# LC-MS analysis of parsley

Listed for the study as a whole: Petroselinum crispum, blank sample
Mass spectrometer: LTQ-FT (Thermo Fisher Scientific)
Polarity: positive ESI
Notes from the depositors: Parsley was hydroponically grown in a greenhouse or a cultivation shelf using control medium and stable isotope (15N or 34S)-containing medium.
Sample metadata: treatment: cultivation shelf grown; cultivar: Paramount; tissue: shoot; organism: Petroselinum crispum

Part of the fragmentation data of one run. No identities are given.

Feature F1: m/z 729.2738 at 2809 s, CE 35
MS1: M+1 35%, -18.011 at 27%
         m/z    Rel. Int.
-------------------------
    254.1663           26
    271.0120           24
    368.9994           23
    553.5405           58
    566.4759           23
    571.9562           55
    656.1333           19
    684.6843           24
    685.3611           56
    695.7237           23
    706.8328           35
    710.4366           94
    711.2829          100
    714.8026           26

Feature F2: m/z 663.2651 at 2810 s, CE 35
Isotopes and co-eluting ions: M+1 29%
         m/z    Rel. Int.
-------------------------
    393.2301           12
    434.2501           11
    471.3212           13
    500.4936           12
    506.3555           24
    543.4642           11
    585.2624           16
    604.3541           14
    619.5290           40
    631.3099           30
    641.3730           13
    644.3808           24
    645.5231          100
    646.1843           14

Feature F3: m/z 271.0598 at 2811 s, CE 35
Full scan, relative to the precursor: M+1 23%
         m/z    Rel. Int.
-------------------------
    118.9185           14
    120.9282           12
    144.9627           33
    152.9981          100
    163.0674           13
    174.9597            9
    203.1354           20
    211.0604            9
    225.1308           22
    229.0580           30
    230.2290           10
    243.0397           18
    252.1191           10
    253.1891           64

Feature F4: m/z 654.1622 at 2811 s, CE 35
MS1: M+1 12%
         m/z    Rel. Int.
-------------------------
    271.0836          100
    272.0730           89
    273.0768           71
    274.0510            6
    433.0999           14
    434.0872           19
    435.1194           40
    436.1364            5
    489.2615            2
    490.2761            3
    491.1254            7
    521.1547            5
    567.0002            2
    635.3619            3

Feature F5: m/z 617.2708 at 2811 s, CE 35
         m/z    Rel. Int.
-------------------------
    320.2028           23
    321.1985            7
    338.1859          100
    339.2256           19
    599.3397            3

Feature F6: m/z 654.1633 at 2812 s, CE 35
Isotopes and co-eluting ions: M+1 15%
         m/z    Rel. Int.
-------------------------
    271.0537          100
    272.1072           88
    273.0842           64
    274.1608           10
    433.1183           12
    434.0994           22
    435.1207           37
    436.1706           11
    490.5760            4
    491.3290            4
    521.1738            3
    635.1620            4

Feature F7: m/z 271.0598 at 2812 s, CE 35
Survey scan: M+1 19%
         m/z    Rel. Int.
-------------------------
    119.0110            9
    145.0113           16
    152.9389          100
    163.0648            6
    203.0673           18
    211.1379            8
    215.0288            5
    225.0960           31
    226.2840            6
    229.1603           30
    230.1628            7
    239.1134           13
    243.0853            7
    253.0773           37

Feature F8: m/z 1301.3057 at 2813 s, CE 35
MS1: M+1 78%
         m/z    Rel. Int.
-------------------------
    643.4178           18
    905.5487           75
   1013.9265          100
   1264.2454           15
   1268.8333           69

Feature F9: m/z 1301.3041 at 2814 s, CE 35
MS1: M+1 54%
         m/z    Rel. Int.
-------------------------
    396.0576           52
    869.4376           35
    932.4503          100
   1066.6462           17
   1080.9565           18
   1126.0688           31
   1258.0103           18
   1284.6252           44

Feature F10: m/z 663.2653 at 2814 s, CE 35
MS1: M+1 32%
         m/z    Rel. Int.
-------------------------
    404.3074           16
    480.0880           25
    486.1729           59
    488.1735           27
    492.6718           25
    500.3838           15
    536.2859           25
    573.9614           16
    588.2457           45
    606.8670           16
    614.6014           25
    619.4992           36
    620.2346           59
    645.8825          100

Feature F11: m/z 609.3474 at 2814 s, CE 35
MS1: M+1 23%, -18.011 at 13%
         m/z    Rel. Int.
-------------------------
    325.3314           13
    427.4453           10
    446.5447           11
    447.4569           37
    456.5386           12
    479.3500           14
    547.4584           34
    548.8709           17
    565.4203          100
    573.3228            9
    580.8616           19
    590.3147           20
    591.4545           92
    592.5359           21

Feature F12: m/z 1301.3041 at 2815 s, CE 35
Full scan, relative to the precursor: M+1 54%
         m/z    Rel. Int.
-------------------------
    878.3923           33
   1140.3113          100
   1172.8422           57
   1233.4138           17
   1278.6697           31

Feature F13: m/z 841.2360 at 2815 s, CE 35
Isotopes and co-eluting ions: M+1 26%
         m/z    Rel. Int.
-------------------------
    271.1499           44
    313.1840            5
    403.2243            5
    609.2332            6
    627.2436           17
    645.2455           52
    663.2399           82
    690.9803            3
    709.2199          100
    759.3555            5
    777.1846           14
    795.2353           72
    822.3860            8
    823.4438            9

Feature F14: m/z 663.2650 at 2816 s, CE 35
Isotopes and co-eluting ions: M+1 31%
         m/z    Rel. Int.
-------------------------
    211.8907           15
    253.9036           22
    359.3279           22
    486.0862           44
    502.0499           27
    503.6000           17
    514.5832           30
    592.4293           15
    600.1791           29
    605.2126           22
    620.3442           33
    636.1727           24
    645.6924           78
    646.4586          100

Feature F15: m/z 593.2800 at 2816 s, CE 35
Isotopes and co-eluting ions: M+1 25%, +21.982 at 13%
         m/z    Rel. Int.
-------------------------
    301.0439           20
    311.0562           10
    380.0250           11
    430.4664           10
    431.2123           12
    463.3235           21
    471.2919           11
    499.3065           12
    504.3079           11
    532.4758           11
    549.0623           47
    565.1376           23
    574.1151          100
    575.2576           47

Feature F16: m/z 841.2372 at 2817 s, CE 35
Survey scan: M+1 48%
         m/z    Rel. Int.
-------------------------
    271.1749           44
    313.1295            9
    403.1863            6
    609.2962            8
    627.2492           24
    645.3066           54
    663.1903           98
    709.1507          100
    741.2404            5
    759.1673           13
    777.2186           20
    795.1620           88
    822.2646            6
    823.2287            7

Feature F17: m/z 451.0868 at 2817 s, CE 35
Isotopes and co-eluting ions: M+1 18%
         m/z    Rel. Int.
-------------------------
    203.0084          100
    230.9574            3

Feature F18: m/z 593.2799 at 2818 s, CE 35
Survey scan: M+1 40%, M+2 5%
         m/z    Rel. Int.
-------------------------
    317.9885           37
    345.2514           22
    507.1096           27
    508.9110           44
    533.2093           27
    536.2076           22
    549.3605           71
    557.2435           24
    561.9372           22
    566.0764           32
    574.5225           66
    575.2664          100
    583.5119           30
    584.1619           25

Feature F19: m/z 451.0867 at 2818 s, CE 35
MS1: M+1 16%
         m/z    Rel. Int.
-------------------------
    203.0246          100
    231.1033            3

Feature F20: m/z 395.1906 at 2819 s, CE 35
         m/z    Rel. Int.
-------------------------
    147.0767           11
    167.1090            5
    177.0943            6
    187.1689            7
    203.1553            6
    231.1124           10
    330.7525            8
    349.3954           12
    351.0720           10
    359.0685           22
    365.2260            7
    367.2213            6
    377.1093          100
    378.4683            7

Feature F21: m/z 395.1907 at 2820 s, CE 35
         m/z    Rel. Int.
-------------------------
    146.9939            9
    291.1404            4
    306.8204            4
    345.2760            7
    349.2682            7
    351.2556            6
    352.9219            4
    359.0704           23
    367.1655            6
    376.1054           10
    377.1672          100
    379.0288            5
    380.1367            4
    386.1376            8

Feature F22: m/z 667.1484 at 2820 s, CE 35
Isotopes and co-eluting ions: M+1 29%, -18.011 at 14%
         m/z    Rel. Int.
-------------------------
    271.1375           47
    287.0240           55
    474.4938            5
    491.3008           13
    519.2972           33
    535.1762           32
    562.9158            6
    581.3685            5
    599.9184            5
    618.7092            5
    623.3521            5
    634.4736            5
    648.5227           56
    649.3456          100

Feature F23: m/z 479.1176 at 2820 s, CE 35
         m/z    Rel. Int.
-------------------------
    317.1056          100
    461.2151            5

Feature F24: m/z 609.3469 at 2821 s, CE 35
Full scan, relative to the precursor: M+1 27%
         m/z    Rel. Int.
-------------------------
    301.0911           10
    418.2571           11
    432.4535           12
    444.3134           25
    447.2151           13
    462.3569           11
    519.0478           14
    547.4831           28
    565.4681           73
    581.3692           29
    582.2921           11
    590.7252           35
    591.3931          100
    592.4047           11

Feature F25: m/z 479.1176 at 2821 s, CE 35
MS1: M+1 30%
         m/z    Rel. Int.
-------------------------
    317.1134          100
    460.2033            2
    461.2477            4

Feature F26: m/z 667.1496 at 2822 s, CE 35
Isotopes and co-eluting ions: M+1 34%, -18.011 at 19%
         m/z    Rel. Int.
-------------------------
    271.0504           51
    287.1526           26
    419.3873            3
    491.2943            5
    517.2980            3
    519.2300           21
    535.2100           20
    577.4432            3
    594.2399            3
    623.3975            8
    630.6579            5
    635.2824            6
    648.3126           24
    649.3181          100

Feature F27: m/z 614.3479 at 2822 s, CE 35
         m/z    Rel. Int.
-------------------------
    220.2146           17
    434.2867           21
    437.2685           72
    438.4562           36
    450.1572           54
    452.3619           27
    513.6112           15
    559.9639           11
    568.1611           15
    569.6166           20
    570.4274           14
    578.2963           16
    596.0983          100
    597.4669           24

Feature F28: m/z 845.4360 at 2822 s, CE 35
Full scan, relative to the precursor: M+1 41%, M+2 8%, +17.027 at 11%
         m/z    Rel. Int.
-------------------------
    598.2350           34
    622.3619           25
    675.6265           16
    682.2371           14
    684.3701           82
    685.4213           22
    695.4603           17
    714.3635           19
    755.8066           14
    808.5437           42
    817.5615           22
    827.4456           29
    828.4186          100
    829.8405           32

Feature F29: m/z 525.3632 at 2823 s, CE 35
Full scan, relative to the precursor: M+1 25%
         m/z    Rel. Int.
-------------------------
    245.1879            7
    277.1755            8
    331.1262           15
    344.6677            6
    363.2250           10
    378.3036            5
    464.1697            7
    479.2540            6
    481.1846           43
    489.0823           25
    493.2266           45
    495.2845            5
    507.1989          100
    515.8345            6

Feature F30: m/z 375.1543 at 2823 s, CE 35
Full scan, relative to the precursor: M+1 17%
         m/z    Rel. Int.
-------------------------
    192.0818            4
    210.1243            3
    229.2124            3
    273.0597            4
    275.2166            3
    301.1462            6
    313.0192            6
    329.0980            5
    343.1198          100
    345.1331            8
    347.2815            5
    348.3675            4
    356.7199           11
    357.3989           14

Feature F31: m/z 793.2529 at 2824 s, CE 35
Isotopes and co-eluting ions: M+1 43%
         m/z    Rel. Int.
-------------------------
    434.3092           15
    617.4097           11
    630.4726           14
    631.3683           16
    674.9112           11
    706.7553           15
    739.0779           12
    748.5908          100
    749.5504           38
    756.7951           14
    759.9625           11
    760.6949           11
    774.3071           58
    775.3293           82

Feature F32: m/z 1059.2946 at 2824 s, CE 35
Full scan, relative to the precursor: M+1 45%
         m/z    Rel. Int.
-------------------------
    315.1246           12
    403.4746           11
    495.0147            7
    615.4989            7
    765.2156           20
    781.2444            9
    860.3633            9
    909.2366           15
    926.3652           11
    927.1816          100
   1003.5355            9
   1018.4314           11
   1040.5330           12
   1041.4673           13

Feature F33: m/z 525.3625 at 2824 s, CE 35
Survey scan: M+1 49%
         m/z    Rel. Int.
-------------------------
    259.1568           10
    277.2463            6
    289.0846            6
    331.2107           17
    335.2682            8
    347.1978            7
    457.8947            6
    463.3041            8
    464.8834            8
    481.3214           42
    488.9587           12
    493.1771           33
    507.2364          100
    515.7543            7

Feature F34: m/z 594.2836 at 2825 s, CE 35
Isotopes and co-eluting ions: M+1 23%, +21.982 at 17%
         m/z    Rel. Int.
-------------------------
    340.1564           16
    418.4828           17
    431.2064           22
    447.0896           33
    504.2396           17
    533.2626           20
    547.9640           53
    550.4402           34
    563.1934           14
    564.2076           15
    565.6961           28
    575.1788           97
    576.3323          100
    582.4305           28

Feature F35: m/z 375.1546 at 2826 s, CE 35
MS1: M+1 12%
         m/z    Rel. Int.
-------------------------
    166.0434            3
    210.0515            2
    343.0460          100
    357.0636           12

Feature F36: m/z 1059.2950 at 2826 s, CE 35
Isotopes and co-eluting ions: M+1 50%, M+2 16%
         m/z    Rel. Int.
-------------------------
    315.1394            8
    477.1264            6
    764.6732            7
    765.3508           21
    896.1434            6
    909.1569           16
    916.2023            7
    926.6401           10
    927.3163          100
    977.3425            8
   1005.3649            9
   1027.1648            7
   1040.3735            9
   1041.1763           18

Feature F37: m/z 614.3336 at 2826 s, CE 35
         m/z    Rel. Int.
-------------------------
    432.3675           16
    433.9978           20
    437.3715           37
    438.2457           17
    450.2416           15
    452.2874           21
    493.1478           14
    568.1503           15
    570.1354           16
    585.6791           17
    595.4674           36
    596.4413          100
    597.2446           21
    604.6221           17

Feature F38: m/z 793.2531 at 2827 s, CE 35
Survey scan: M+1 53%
         m/z    Rel. Int.
-------------------------
    599.8237           16
    612.5071           14
    631.4940           15
    720.4984           14
    721.5794           17
    728.4368           19
    747.4077           19
    748.3753           97
    749.5342           86
    760.4538           47
    767.1255           16
    772.5850           15
    774.4652           74
    775.4322          100

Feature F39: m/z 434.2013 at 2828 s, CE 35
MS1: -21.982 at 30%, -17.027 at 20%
         m/z    Rel. Int.
-------------------------
    271.0842          100
    272.0619           55

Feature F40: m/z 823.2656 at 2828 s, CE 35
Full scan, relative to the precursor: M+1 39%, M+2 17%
         m/z    Rel. Int.
-------------------------
    557.2852           61
    574.2833           22
    575.4588           17
    617.1994           15
    647.4117           26
    734.0334           25
    737.2483           36
    778.2886           24
    779.3817          100
    787.0156           23
    790.3529           21
    791.1974           19
    804.4858           32
    805.3476           40

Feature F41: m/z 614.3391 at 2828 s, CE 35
         m/z    Rel. Int.
-------------------------
    434.2136           23
    437.2403           43
    438.3480           19
    450.2330           18
    452.3337           24
    471.3127           17
    482.1884           16
    524.2653           15
    538.4534           14
    569.3656           16
    570.2693           26
    578.3830           24
    595.2247           38
    596.4420          100

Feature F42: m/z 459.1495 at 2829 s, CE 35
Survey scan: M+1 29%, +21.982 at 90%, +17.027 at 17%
         m/z    Rel. Int.
-------------------------
    192.0466           16
    210.1719           14
    211.1286           50
    253.0854           17
    261.0956           15
    279.1156           24
    297.2434           20
    326.2177           17
    333.2289          100
    334.2577           21
    415.2021           21
    423.1975           24
    440.3423           27
    441.2711           59

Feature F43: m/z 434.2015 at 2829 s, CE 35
         m/z    Rel. Int.
-------------------------
    271.0984          100
    272.0539           45

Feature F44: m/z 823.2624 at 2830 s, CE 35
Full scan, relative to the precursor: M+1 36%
         m/z    Rel. Int.
-------------------------
    547.2944           15
    556.3756           24
    557.4284           33
    574.4604           37
    575.4561           26
    638.5049           13
    647.4447           43
    737.4626           14
    768.3718           13
    779.3847          100
    788.7086           13
    791.3498           14
    804.8316           33
    805.4886           64

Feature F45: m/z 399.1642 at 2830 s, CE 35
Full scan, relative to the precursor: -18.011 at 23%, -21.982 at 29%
         m/z    Rel. Int.
-------------------------
    126.8639           22
    133.0202           25
    151.0812           52
    231.0768           65
    235.0850           16
    236.1526           26
    237.2339           17
    241.2003           21
    259.1642           44
    277.0999           34
    363.2353           27
    371.1784           18
    380.3796           28
    381.2332          100

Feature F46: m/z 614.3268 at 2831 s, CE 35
         m/z    Rel. Int.
-------------------------
    432.0188           17
    437.3869           46
    438.2523           14
    445.4753           21
    450.3669           33
    452.3823           13
    473.8159           16
    519.7039           13
    577.6114           13
    586.4811           17
    595.2561           28
    596.3327          100
    598.4332           13
    604.9990           17

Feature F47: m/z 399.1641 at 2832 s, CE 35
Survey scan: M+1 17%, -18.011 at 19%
         m/z    Rel. Int.
-------------------------
    127.0315           35
    133.0393           34
    151.0455           84
    212.9817           31
    231.1542           66
    236.2380           31
    237.1945           18
    241.1607           23
    249.0745           40
    259.0703           72
    276.9526           64
    363.2171           47
    371.1867           20
    381.2400          100

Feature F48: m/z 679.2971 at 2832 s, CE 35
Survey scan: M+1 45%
         m/z    Rel. Int.
-------------------------
    371.2827            3
    401.3063            2
    464.2296            7
    490.2090            8
    508.0237            4
    522.2031          100
    523.3627            4
    526.3896            3
    611.1490            5
    619.3973            4
    629.2822           14
    643.3419           37
    647.3440           50
    661.2427           31

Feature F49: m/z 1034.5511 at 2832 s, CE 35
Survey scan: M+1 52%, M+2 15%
         m/z    Rel. Int.
-------------------------
    398.3782            4
    416.4555            7
    560.4756            2
    578.5078            5
    872.7190            3
    902.6310            5
   1016.6857          100

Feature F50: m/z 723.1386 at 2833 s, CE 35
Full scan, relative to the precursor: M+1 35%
         m/z    Rel. Int.
-------------------------
    271.0829          100
    519.1396            9
    637.1998           10
    678.5784            2
    679.2548            9
    704.3022            4
    705.3621            4

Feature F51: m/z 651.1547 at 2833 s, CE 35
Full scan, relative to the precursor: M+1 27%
         m/z    Rel. Int.
-------------------------
    271.0787          100
    272.1432           14
    433.1408           14
    434.1925            3
    519.1537           26
    520.2657            6
    565.1776            3

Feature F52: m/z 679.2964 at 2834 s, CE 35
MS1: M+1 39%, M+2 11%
         m/z    Rel. Int.
-------------------------
    371.1665            2
    464.2320            6
    490.3048            6
    508.2350            4
    522.1978          100
    523.2378            6
    526.1901            2
    611.3593            4
    629.3497           13
    643.2509           42
    647.2706           38
    661.2454           30

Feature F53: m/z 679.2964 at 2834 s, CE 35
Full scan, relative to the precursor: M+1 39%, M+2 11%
         m/z    Rel. Int.
-------------------------
    464.3157            7
    491.2799            7
    508.2039            5
    522.2574          100
    523.2658           81
    612.3543            6
    629.3680            9
    630.3064           10
    643.3538           40
    644.3901           44
    647.4254           50
    648.3669           37
    661.3737           24
    662.3077           27

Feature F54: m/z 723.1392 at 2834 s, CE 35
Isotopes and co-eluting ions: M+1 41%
         m/z    Rel. Int.
-------------------------
    271.1690          100
    519.2002            9
    593.2648            3
    637.1326           13
    651.0529            4
    679.2463           11
    704.2878            6
    705.3171            4

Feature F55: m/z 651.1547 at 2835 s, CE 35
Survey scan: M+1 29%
         m/z    Rel. Int.
-------------------------
    271.1003          100
    272.0932           12
    433.0927           13
    519.2041           25
    520.1715            5
    565.2348            3

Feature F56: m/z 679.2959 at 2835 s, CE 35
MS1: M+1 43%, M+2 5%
         m/z    Rel. Int.
-------------------------
    464.3209            7
    490.2261            6
    508.1219            4
    522.2816          100
    523.2545           55
    611.4060            6
    629.2972           11
    630.2653            9
    643.3010           43
    644.2963           27
    647.3593           47
    648.3472           28
    661.3038           24
    662.2896           16

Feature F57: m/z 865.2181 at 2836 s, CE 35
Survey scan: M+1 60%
         m/z    Rel. Int.
-------------------------
    509.4857           18
    639.0842           21
    689.6113           93
    700.6072           24
    701.8133           43
    702.9919           27
    730.4911           17
    731.2320           34
    767.4467           17
    803.4212           17
    820.4922           27
    828.0685           35
    846.5563           85
    847.5179          100

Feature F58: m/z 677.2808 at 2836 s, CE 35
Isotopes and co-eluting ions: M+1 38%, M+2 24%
         m/z    Rel. Int.
-------------------------
    508.6687            5
    520.4033           57
    522.3749          100
    579.6867            5
    623.6263            7
    627.4283            6
    633.1699            5
    641.1570            7
    645.4397            9
    649.1951            4
    653.9754            4
    658.7427           21
    659.5075           17
    662.2387            5

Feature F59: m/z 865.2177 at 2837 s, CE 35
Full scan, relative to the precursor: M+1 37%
         m/z    Rel. Int.
-------------------------
    383.0178           26
    565.3085           23
    689.3274           99
    703.0555           52
    708.3932           39
    746.6075           29
    764.9094           53
    805.4019           25
    821.4798           62
    841.0928           26
    843.0363           32
    844.3242           31
    846.3240          100
    847.4334           69

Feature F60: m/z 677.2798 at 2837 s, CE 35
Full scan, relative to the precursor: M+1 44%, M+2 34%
         m/z    Rel. Int.
-------------------------
    476.4717            4
    490.4717            3
    492.3753            4
    497.4884            4
    515.5588            4
    520.3503           52
    522.2308          100
    538.4543            5
    617.1767            4
    641.3735            4
    644.6994            4
    645.4724            3
    658.6818           13
    659.4619           12

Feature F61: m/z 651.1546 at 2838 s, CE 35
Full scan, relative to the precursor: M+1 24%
         m/z    Rel. Int.
-------------------------
    271.0596          100
    272.0604           87
    273.0923           10
    433.1447            7
    434.1357           17
    435.1395            3
    490.1328            2
    519.1208           13
    520.1688           45
    521.1899            9
    566.0623            5
    634.2161            3

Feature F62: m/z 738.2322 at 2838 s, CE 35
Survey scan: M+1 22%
         m/z    Rel. Int.
-------------------------
    271.0564          100
    272.1285           30
    433.1445           52
    434.0994           24
    557.2090            3
    575.2686            6
    576.3423            9
    719.2562            4
    720.3041            3

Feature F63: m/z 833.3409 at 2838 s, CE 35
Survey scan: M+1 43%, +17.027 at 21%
         m/z    Rel. Int.
-------------------------
    382.2258           31
    584.2107           23
    657.3304           27
    667.5797           50
    671.7583           21
    680.3317           24
    760.7446           39
    774.4673           26
    775.7536           58
    786.9542           27
    789.4449           39
    811.0634           21
    814.3584           86
    815.3672          100

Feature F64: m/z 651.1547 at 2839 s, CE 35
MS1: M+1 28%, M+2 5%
         m/z    Rel. Int.
-------------------------
    271.1043          100
    403.1218            2
    433.1453           12
    519.1450           37
    565.1932            3

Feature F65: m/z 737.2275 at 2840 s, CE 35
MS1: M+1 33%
         m/z    Rel. Int.
-------------------------
    271.0558          100
    433.0817           55
    575.3004           12
    719.3560            2

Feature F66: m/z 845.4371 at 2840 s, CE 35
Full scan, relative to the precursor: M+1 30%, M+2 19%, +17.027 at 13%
         m/z    Rel. Int.
-------------------------
    501.2152           64
    575.3846           20
    597.3071           22
    600.8798           23
    639.3763           20
    677.8422           25
    683.4430          100
    727.0561           30
    739.4437           28
    755.3723           45
    760.0352           24
    783.0444           26
    821.0200           44
    827.3549           69

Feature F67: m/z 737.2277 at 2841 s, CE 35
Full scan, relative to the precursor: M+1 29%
         m/z    Rel. Int.
-------------------------
    271.0922          100
    433.1892           52
    557.3034            2
    575.2890           10
    719.2847            2

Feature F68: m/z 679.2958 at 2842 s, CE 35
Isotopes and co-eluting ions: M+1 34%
         m/z    Rel. Int.
-------------------------
    301.1240           35
    463.2000            9
    522.2492           29
    523.2740          100
    524.2762           47
    612.3898            6
    630.3267           13
    631.3580            9
    644.2993           47
    645.2986           22
    648.2618           58
    649.3391           21
    662.3025           30
    663.3630           18

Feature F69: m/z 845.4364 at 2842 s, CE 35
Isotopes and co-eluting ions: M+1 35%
         m/z    Rel. Int.
-------------------------
    308.7897           38
    472.7272           38
    543.1041           36
    575.5715           50
    576.2958           32
    621.6974           32
    669.3965           75
    683.3843           91
    801.1196           49
    812.7802           39
    816.7695           97
    818.3809          100
    821.5955           70
    827.2610           98

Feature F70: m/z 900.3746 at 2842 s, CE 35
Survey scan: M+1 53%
         m/z    Rel. Int.
-------------------------
    261.1491           13
    275.1803           14
    330.1896          100
    390.2006           15
    507.2516           12
    580.3221           25
    606.3210           19
    716.3200           70
    719.4023           14
    758.4605           20
    785.3968           46
    813.3449           25
    882.4487           19
    883.4180           12

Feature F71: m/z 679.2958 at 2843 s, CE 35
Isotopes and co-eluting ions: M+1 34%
         m/z    Rel. Int.
-------------------------
    301.1078           30
    463.2255            6
    491.2328            7
    522.4409           43
    523.2932          100
    524.2672           34
    630.2742           15
    631.3612            6
    644.2559           50
    645.2850           22
    648.3528           51
    649.4164           20
    662.2989           32
    663.2691           13

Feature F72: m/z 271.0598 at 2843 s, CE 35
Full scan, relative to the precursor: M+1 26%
         m/z    Rel. Int.
-------------------------
     90.9224            4
    118.9624            8
    120.9474            5
    145.1019            7
    152.9674          100
    185.0196            5
    186.8957            5
    203.0819           10
    225.0456           14
    229.1380           29
    230.1764            4
    239.0994            5
    242.2636            4
    243.1568           17

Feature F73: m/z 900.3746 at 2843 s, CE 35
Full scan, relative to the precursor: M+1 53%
         m/z    Rel. Int.
-------------------------
    261.0882           12
    275.2057           12
    330.1566          100
    331.2566           15
    390.1911           12
    580.2757           23
    606.3276           14
    716.2911           53
    717.4168           18
    758.4965           14
    785.3478           33
    813.3489           16
    882.4304           20
    883.4169           12

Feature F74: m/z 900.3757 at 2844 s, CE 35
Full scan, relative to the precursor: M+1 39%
         m/z    Rel. Int.
-------------------------
    261.1072           15
    275.1605           14
    330.1786          100
    390.2286           20
    535.2294           15
    580.3475           22
    604.3692           19
    606.2509           15
    716.2372           72
    719.4332           14
    758.5552           18
    785.4357           38
    813.4853           31
    882.4630           17

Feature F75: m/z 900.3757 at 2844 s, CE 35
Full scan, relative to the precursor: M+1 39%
         m/z    Rel. Int.
-------------------------
    261.1142           20
    275.1418           13
    330.1643          100
    331.1998           20
    390.2538           18
    580.3028           24
    604.2379           13
    606.2861           15
    716.2391           78
    717.2963           17
    785.3640           37
    813.4489           26
    882.4135           25
    883.5161           17

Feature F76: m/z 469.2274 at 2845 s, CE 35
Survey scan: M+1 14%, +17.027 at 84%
         m/z    Rel. Int.
-------------------------
    221.0712           15
    268.3315            4
    333.2283          100
    335.1284           84
    363.8874            3
    422.4761            6
    425.2274           10
    432.4675           11
    442.4429            7
    450.4479           63
    451.3528           34
    452.4723            5
    455.1230            5
    459.7684            7

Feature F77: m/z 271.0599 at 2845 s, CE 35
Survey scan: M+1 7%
         m/z    Rel. Int.
-------------------------
    118.9657           11
    145.1076           21
    152.9808          100
    154.0517           14
    163.0043           11
    187.1860            8
    194.9841            5
    203.1466           17
    211.0020           15
    225.1127           34
    229.1183           33
    243.0350           20
    253.0782           33
    254.2493           10

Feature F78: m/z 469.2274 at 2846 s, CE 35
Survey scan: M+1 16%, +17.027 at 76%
         m/z    Rel. Int.
-------------------------
    221.1370            3
    267.1248            3
    333.1840          100
    335.1746           93
    344.1745            3
    404.0709            4
    405.0291            4
    425.1509            8
    432.2705            9
    442.2732           13
    450.3842           62
    451.2608           37
    452.2005            6
    459.9694            5

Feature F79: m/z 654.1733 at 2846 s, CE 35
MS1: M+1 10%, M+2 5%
         m/z    Rel. Int.
-------------------------
    271.0861           51
    272.0610           38
    273.1055           27
    274.1568            4
    403.2316            5
    404.1094            4
    405.1562            9
    406.2948            3
    519.1569           13
    520.1030           25
    521.1230          100
    522.0787           14
    567.1012            4
    635.2919            3

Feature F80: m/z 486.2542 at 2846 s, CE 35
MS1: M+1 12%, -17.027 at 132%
         m/z    Rel. Int.
-------------------------
    144.9403            7
    159.0108            4
    162.9650           21
    176.7941            3
    284.8110            4
    292.7699           11
    303.0410            8
    319.8186            5
    320.8481          100
    338.1877           13
    338.8753          100
    451.0520            4
    468.2666           16
    469.0291           10

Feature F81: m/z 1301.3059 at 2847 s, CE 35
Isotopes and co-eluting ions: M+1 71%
         m/z    Rel. Int.
-------------------------
    618.5693           35
    952.5598          100
   1257.7295           36

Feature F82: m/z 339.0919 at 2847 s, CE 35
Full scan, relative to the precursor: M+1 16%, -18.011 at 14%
         m/z    Rel. Int.
-------------------------
    177.0955           14
    219.0706           48
    267.0807           12
    279.2842           11
    293.1231           35
    294.0794           19
    295.2299           20
    303.2451           13
    307.1800           19
    309.9742           11
    311.1674           23
    320.2451           58
    321.2324          100
    322.2072           11

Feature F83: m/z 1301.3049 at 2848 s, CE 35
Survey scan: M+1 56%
         m/z    Rel. Int.
-------------------------
    567.1767           41
    932.5685           33
    938.3661           71
    958.2460           92
   1138.6769          100

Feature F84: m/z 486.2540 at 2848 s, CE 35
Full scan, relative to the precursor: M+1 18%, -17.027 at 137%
         m/z    Rel. Int.
-------------------------
    144.9635            6
    158.9706            3
    163.0739           14
    284.9599            3
    293.0499            8
    303.0284            7
    320.3046           21
    321.0378           74
    338.8608          100
    450.7229            3
    467.5281            2
    468.1870            4
    468.8041           12

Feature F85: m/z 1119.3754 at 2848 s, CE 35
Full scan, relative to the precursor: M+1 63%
         m/z    Rel. Int.
-------------------------
    449.0947           50
    825.0140           23
    835.6946           25
    898.9629           51
    900.6826           30
    908.9478           25
    956.7120           43
    963.4117           74
   1012.6531           93
   1045.6407           26
   1059.2549          100
   1075.3440           39
   1086.7114           29
   1100.6091           20

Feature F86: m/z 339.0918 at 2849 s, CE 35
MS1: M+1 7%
         m/z    Rel. Int.
-------------------------
    176.9055           10
    219.1039           73
    233.1624           12
    263.1932           10
    279.0503           10
    293.1293           17
    293.8698           21
    294.8601           16
    297.2386           11
    303.3633           20
    307.1042           18
    310.3769           21
    311.1588           33
    321.1871          100

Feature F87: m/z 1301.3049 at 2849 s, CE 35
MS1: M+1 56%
         m/z    Rel. Int.
-------------------------
    818.6013           40
    994.2053           77
   1121.9275           42
   1217.7622          100
   1236.2618           68
   1243.3655           20
   1247.9174           46

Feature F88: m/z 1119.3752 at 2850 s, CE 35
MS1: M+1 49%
         m/z    Rel. Int.
-------------------------
    521.7062           20
    617.1404           11
    822.6652            8
    954.4326            9
    986.8770           40
   1069.6987           15
   1075.3107           22
   1080.9609           19
   1100.7653           61
   1101.6223          100

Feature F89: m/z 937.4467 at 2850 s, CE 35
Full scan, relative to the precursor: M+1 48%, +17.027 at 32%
         m/z    Rel. Int.
-------------------------
    457.1349           37
    543.1794           60
    577.6215           28
    635.5895           30
    645.2762           57
    775.4245           27
    786.8947           30
    789.2434           86
    822.8668           94
    888.4227           34
    893.7011           36
    918.0767           42
    919.2944          100
    921.9036           31

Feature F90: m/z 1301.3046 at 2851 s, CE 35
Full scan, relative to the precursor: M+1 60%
         m/z    Rel. Int.
-------------------------
    727.4964            8
    757.1585           20
    873.9722           21
    875.9191           35
   1070.2759           19
   1102.8842           22
   1142.8019           77
   1267.5247          100
   1283.7405            8

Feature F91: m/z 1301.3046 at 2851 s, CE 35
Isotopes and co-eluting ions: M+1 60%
         m/z    Rel. Int.
-------------------------
    753.5827           26
    816.2001           20
    873.8528           27
    896.6598           18
   1074.5543           31
   1226.6587           50
   1242.8267           19
   1244.5935           62
   1284.6146          100
   1285.9604           60
